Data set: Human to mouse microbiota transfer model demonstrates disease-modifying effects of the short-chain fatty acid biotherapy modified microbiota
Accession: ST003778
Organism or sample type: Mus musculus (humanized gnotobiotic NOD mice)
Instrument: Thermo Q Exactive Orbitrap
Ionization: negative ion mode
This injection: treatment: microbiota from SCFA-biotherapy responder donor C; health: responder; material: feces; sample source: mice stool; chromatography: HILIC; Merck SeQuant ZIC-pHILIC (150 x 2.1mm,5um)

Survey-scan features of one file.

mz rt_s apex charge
303.1197 798 1.7e6 1
221.0124 798 4.7e5 -
189.0767 798 3.6e5 -
330.0806 799 7.7e5 -
174.0770 800 1.2e6 -
115.0036 800 5.2e5 -
335.1230 800 4.8e5 -
327.1170 800 4.0e5 -
309.1017 801 5.4e5 -
252.0604 801 4.6e5 -
279.0962 801 3.6e5 -
207.0661 801 2.7e5 -
207.0298 803 1.6e6 1
364.0490 805 9.6e5 -
137.9865 805 2.6e5 -
264.0543 805 2.2e5 -
194.0822 806 5.7e5 -
260.1251 806 2.5e5 -
405.0487 806 2.3e5 -
345.1418 806 2.1e5 -
257.1141 807 1.8e6 -
713.4727 807 5.1e5 1
260.0536 807 3.0e5 -
194.0325 807 2.4e5 -
335.0787 808 2.5e5 -
187.0610 809 6.7e5 -
366.0458 809 5.4e5 1
236.0561 809 3.6e5 -
224.0927 809 3.1e5 -
224.0203 809 3.0e5 -
163.0248 809 2.9e5 -
321.1682 809 2.7e5 -
289.0704 809 2.5e5 -
334.0771 810 1.8e6 -
226.0833 810 8.3e5 -
413.1304 810 5.7e5 -
220.0824 810 4.7e5 -
94.0295 811 4.1e5 -
284.1250 812 2.5e6 1
355.1497 812 6.6e5 1
